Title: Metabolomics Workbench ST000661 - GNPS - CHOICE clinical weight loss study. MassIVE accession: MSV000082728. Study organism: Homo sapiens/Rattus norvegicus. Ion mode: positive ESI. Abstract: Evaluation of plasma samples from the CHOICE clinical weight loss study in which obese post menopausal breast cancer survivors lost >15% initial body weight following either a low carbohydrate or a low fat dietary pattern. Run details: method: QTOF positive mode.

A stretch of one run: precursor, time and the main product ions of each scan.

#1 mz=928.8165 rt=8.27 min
strong (>30%): 599.504 613.483 769.597 875.712 893.723
medium (5-30%): 277.216 489.358 491.373 515.409 601.519 615.497 779.617 793.633 910.742 911.733
weak (<5%): 263.237 337.274 529.388 531.404 585.487 595.472 597.488 611.467 629.475 631.492 697.575 751.585 781.634 810.660 811.645 865.725 892.739 925.814

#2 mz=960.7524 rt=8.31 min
strong (>30%): 960.750
medium (5-30%): 491.371 575.503 599.502
weak (<5%): 263.236 299.203 313.273 337.274 461.363 503.372 505.390 517.388 531.399 533.384 537.378 543.406 549.485 551.393 563.395 577.523 601.520 615.501 629.477 653.477 663.488 825.629 834.650 837.696 848.659 849.695 891.708 907.700 909.715 925.716 943.723 957.686

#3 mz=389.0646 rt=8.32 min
strong (>30%): 116.969 195.036
medium (5-30%): 134.978 371.055 389.066
weak (<5%): 152.989

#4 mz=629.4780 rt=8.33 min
strong (>30%): 355.285 356.289 384.320 524.476 552.508 629.477
medium (5-30%): 293.212 383.316 523.472
weak (<5%): 211.205 239.237 240.241 327.254 328.258 551.506 627.557

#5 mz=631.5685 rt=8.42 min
strong (>30%): 264.270 265.273 613.612
medium (5-30%): 252.269 253.273 282.280 283.284 601.612
weak (<5%): 293.213 294.215 629.624

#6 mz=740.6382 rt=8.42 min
strong (>30%): 467.372 740.630
medium (5-30%): 439.307 439.338 467.339 551.505 579.537 607.556
weak (<5%): 155.104 239.238 313.282 395.313 437.336 438.331 440.350 441.348 453.365 495.404 563.498 565.535 577.520 599.502 605.545 606.556 607.586 723.573

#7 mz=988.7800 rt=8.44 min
strong (>30%): 988.783
medium (5-30%): 575.503 603.534 919.740 937.746
weak (<5%): 293.214 313.273 327.234 339.292 345.242 573.489 576.507 577.517 597.416 601.518 602.521 625.481 637.470 639.493 655.489 657.510 663.499 671.485 673.508 681.511 697.506 811.627 853.647 865.723 877.726 881.720 935.750 953.739 970.780 971.762 985.667

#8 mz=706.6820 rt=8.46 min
strong (>30%): 384.319 706.682
medium (5-30%): 59.065 288.240 383.314 385.321 409.334 432.320 433.321 545.460 601.510 630.620 689.555
weak (<5%): 133.102 143.084 171.116 184.073 203.180 204.184 264.265 269.227 270.231 271.234 287.237 289.243 313.276 314.276 404.291 405.288 407.314 431.319 463.377 491.410 517.427 600.504 648.628

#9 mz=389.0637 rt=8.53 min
strong (>30%): 116.969 195.036
medium (5-30%): 134.979 371.055
weak (<5%): 152.990 389.066

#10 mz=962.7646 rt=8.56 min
strong (>30%): 962.766
medium (5-30%): 491.374 493.389 503.372 505.388 577.519 601.519
weak (<5%): 263.238 265.253 337.273 339.290 461.364 463.375 517.389 519.405 529.385 531.404 537.379 539.394 551.393 551.506 553.411 563.396 565.409 575.504 603.533 613.484 615.496 629.478 655.491 663.484 771.611 836.662 893.722 911.737 959.703

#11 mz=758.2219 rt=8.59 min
strong (>30%): 758.220
medium (5-30%): 281.051 341.016 355.069 415.035 429.086 435.349 503.103
weak (<5%): 184.073 207.032 207.050 221.084 280.163 326.965 415.057 459.343 460.958 623.535 624.513 756.647

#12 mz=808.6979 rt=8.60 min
strong (>30%): 808.695
medium (5-30%): 184.073 264.268 509.384 535.400 577.518 773.663
weak (<5%): 261.221 265.251 491.412 493.423 495.436 507.366 507.398 508.411 511.388 517.422 521.451 523.475 534.424 547.465 549.483 563.466 573.483 575.503 579.521 591.497 603.529 605.544 607.568 619.520 628.639 630.648 646.651 790.631 791.661

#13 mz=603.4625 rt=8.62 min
strong (>30%): 293.212 603.463
weak (<5%): 67.058 95.088 121.101 123.117 135.119 149.132 265.252 275.199 291.195 601.638

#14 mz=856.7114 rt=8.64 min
strong (>30%): 856.702
medium (5-30%): 184.074 559.435 658.649 676.660 838.713 839.670
weak (<5%): 195.036 264.269 277.214 292.301 532.403 535.434 545.461 547.470 557.418 561.447 574.433 576.442 577.519 583.442 599.505 600.508 601.521 603.525 604.529 611.467 613.477 646.648 660.657 694.677 715.658 796.609 821.661 838.622 841.697

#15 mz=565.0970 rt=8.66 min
strong (>30%): 371.055
medium (5-30%): 195.036 310.998 329.006
weak (<5%): 116.969 268.950 353.042

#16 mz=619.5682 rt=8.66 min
strong (>30%): 264.269 265.272 601.610
medium (5-30%): 252.269 253.272 282.279 283.282 589.610
weak (<5%): 354.372 355.375 617.659

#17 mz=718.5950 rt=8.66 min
strong (>30%): 718.596
medium (5-30%): 184.073 339.292 397.333 421.364 577.510 618.617 700.695 701.607
weak (<5%): 189.163 203.179 264.267 269.225 282.275 287.241 337.272 364.356 397.367 419.316 421.320 431.309 435.271 490.356 577.532 600.644 601.521 603.541 613.520 683.585 683.605 700.545 700.718 701.570 701.582 716.286 716.323

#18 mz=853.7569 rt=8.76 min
strong (>30%): 523.471 524.474 561.451 562.452 573.465 589.480 590.484 802.697 818.692 835.718
medium (5-30%): 259.205 261.222 262.224 277.216 278.220 313.274 333.243 521.456 522.458 531.405 545.459 546.457 571.438 571.473 574.489 577.519 597.487 599.500 601.518 613.483 718.607 784.691 800.688 851.015
weak (<5%): 572.479 618.516

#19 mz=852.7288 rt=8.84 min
strong (>30%): 523.471 561.449 589.481 852.719
medium (5-30%): 261.221 277.216 545.456 573.484 799.676 801.695 817.689 834.713
weak (<5%): 211.203 243.211 259.205 285.242 313.274 317.247 333.242 439.341 467.375 493.389 505.389 517.424 533.418 571.473 601.519 603.533 617.513 693.563 783.684 850.021

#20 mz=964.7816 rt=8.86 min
strong (>30%): 964.777
medium (5-30%): 493.387 603.533
weak (<5%): 155.106 229.142 265.252 337.273 339.288 341.303 463.377 491.372 495.402 503.370 505.388 507.403 517.385 519.403 521.419 529.385 531.402 533.418 535.396 539.392 553.408 565.409 577.516 579.533 601.518 619.527 665.494 773.625 792.666 838.671 852.687 929.739 961.708

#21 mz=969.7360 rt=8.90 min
strong (>30%): 797.626 809.626 857.647
medium (5-30%): 59.065 601.522 602.526 684.532 823.638 843.626 851.656 865.685 881.659 916.703 934.725 951.734 951.770 954.768
weak (<5%): 515.369 575.504 623.493 625.517 713.516 783.618 796.610 810.638 824.653 839.633 854.906 909.721 909.749 936.754 954.730 966.701

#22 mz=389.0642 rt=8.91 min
strong (>30%): 116.969 195.037
medium (5-30%): 371.055
weak (<5%): 134.979 152.990 389.066

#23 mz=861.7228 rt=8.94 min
strong (>30%): 551.503 605.478 861.728
medium (5-30%): 293.212 548.476 564.471 616.500 843.708 844.707
weak (<5%): 547.470 562.457 563.467 577.448 602.524 615.498 633.508

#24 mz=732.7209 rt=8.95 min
strong (>30%): 264.268 411.346 549.487 627.538 714.710 732.722
medium (5-30%): 184.075 203.180 252.266 269.225 282.280 287.235 339.286 341.303 364.360 431.313 433.324 435.345 459.346 465.396 475.372 476.378 591.558 599.512 614.620 632.626 714.589 715.581
weak (<5%): 145.087 313.283 393.297 435.379 450.328 547.470 714.613 730.277

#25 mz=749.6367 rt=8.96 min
strong (>30%): 749.630
medium (5-30%): 59.065 435.347 437.361 467.372 492.373 493.390 507.407 601.520
weak (<5%): 59.077 149.135 151.148 171.099 175.148 184.074 263.239 339.299 361.265 435.381 463.368 463.385 468.373 473.355 489.400 495.387 521.418 524.477 537.493 545.465 547.473 573.485 577.482 577.513 715.710 717.612 731.608

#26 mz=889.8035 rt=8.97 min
strong (>30%): 578.521 579.526 606.480 607.484 632.495 633.501 854.730 871.733
medium (5-30%): 293.210 294.215 295.221 573.485 574.490 575.503 576.505 577.517 591.488 592.493 598.486 599.505 600.506 602.522 605.476 615.498 631.491 872.741
weak (<5%): 571.471 572.473 589.475 590.482 597.486 601.513 616.495 789.667 836.721 853.719

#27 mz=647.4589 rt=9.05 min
strong (>30%): 264.269 647.468
medium (5-30%): 265.274 282.277 629.644
weak (<5%): 161.131 248.244 252.269 253.274 265.231 266.296 278.285 279.287 283.285 283.299 291.118 292.304 293.230 293.307 297.304 347.172 351.254 382.412 385.225 441.266 441.299 617.636 628.633 628.982 629.474 629.517 629.615 629.678

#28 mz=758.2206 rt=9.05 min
strong (>30%): 184.072 264.268 341.014 411.342 429.093 739.619
medium (5-30%): 475.376 653.539 758.217

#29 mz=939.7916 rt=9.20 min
strong (>30%): 851.663 921.744
medium (5-30%): 599.502 600.505 602.523 603.533 618.513 642.515 657.503 809.622 850.662 904.746 922.752 936.774
weak (<5%): 616.503 626.521 641.506 655.494 656.495 808.612 839.659 849.654

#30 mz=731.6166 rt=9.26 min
strong (>30%): 731.615
medium (5-30%): 401.340 475.377 713.610
weak (<5%): 93.075 95.086 121.100 184.073 229.197 239.237 257.230 261.181 263.237 264.267 264.285 265.273 293.251 313.273 333.170 339.275 340.287 383.332 419.346 457.352 457.366 475.406 502.491 503.492 503.509 601.510 611.435 671.458 671.495 703.617 729.400

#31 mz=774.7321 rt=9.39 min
strong (>30%): 184.074 453.397 477.392 491.403 561.487 756.555 756.723 774.721
medium (5-30%): 262.252 264.269 339.292 451.376 467.411 475.378 489.399 500.482 505.427 507.440 515.402 518.490 529.426 547.468 573.481 575.497 587.499 587.515 591.545 599.505 601.515 602.510 739.610 756.513 756.642 757.594 757.639 772.229

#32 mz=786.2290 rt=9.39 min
strong (>30%): 184.072 264.267 439.376 601.507
medium (5-30%): 245.247 266.277

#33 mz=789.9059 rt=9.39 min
strong (>30%): 491.410 492.413 599.503 600.507 772.652
medium (5-30%): 263.238 489.394 490.397 493.425 494.428 520.443 572.475 601.517 602.521 754.642
weak (<5%): 155.144 245.227 261.222 264.240 337.274 518.427 519.440 571.472 574.491 787.173

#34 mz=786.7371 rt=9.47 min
strong (>30%): 184.073 786.731
medium (5-30%): 250.253 439.376 465.398 493.423 506.495 521.456 549.488 577.518
weak (<5%): 86.097 125.000 183.176 211.207 265.253 266.247 268.265 313.249 467.405 489.395 493.451 495.438 502.398 504.415 519.444 524.511 548.504 575.495 579.536 599.498 600.501 603.531 768.666 768.703 784.092 784.120

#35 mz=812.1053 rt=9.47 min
strong (>30%): 617.998
medium (5-30%): 184.074 197.083 442.000 468.377 515.901 552.507 575.962 617.968
weak (<5%): 313.296 465.392 538.484

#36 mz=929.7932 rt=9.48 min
strong (>30%): 929.790
medium (5-30%): 600.503 631.526 632.529 912.762
weak (<5%): 59.063 295.266 578.522 599.502 601.515 602.518 615.517 616.498 616.532 629.491 630.481 630.515 645.546 647.526 841.628 894.733 911.750 911.826 926.708 926.822

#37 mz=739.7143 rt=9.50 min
strong (>30%): 439.378 440.382 465.394 466.397 494.429 522.459 550.490 578.522
medium (5-30%): 467.410 468.412 493.425 496.444 521.457 549.488 577.518
weak (<5%): 127.113 265.252 266.255 438.366 495.439 524.474 552.506 606.552 722.637 737.314

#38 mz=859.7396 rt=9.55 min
strong (>30%): 859.752
medium (5-30%): 277.217 565.518 575.493 576.508 577.517 589.481 603.512
weak (<5%): 163.149 243.210 261.221 262.224 318.252 529.499 533.419 548.479 560.425 562.413 563.503 564.498 573.493 574.487 577.475 579.537 580.538 581.542 600.507 601.516 602.524 604.539 617.513 631.525 824.678 841.751 841.781 842.691

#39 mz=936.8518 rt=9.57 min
strong (>30%): 599.503 601.516 603.534 605.549 606.551 607.558 617.509 619.524 635.514 885.786 901.776
medium (5-30%): 293.212 341.306 495.401 573.489 575.504 577.518 589.487 600.504 602.518 604.536 608.568 609.575 615.497 616.501 618.516 629.547 633.511 634.509 645.547 773.664 867.774 883.768 918.797 919.734 919.773

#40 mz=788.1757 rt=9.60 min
strong (>30%): 184.075 264.273 265.274 491.394 503.504 573.496 601.516 602.514 769.636
medium (5-30%): 184.070 184.083 493.429 515.411 603.550 769.653
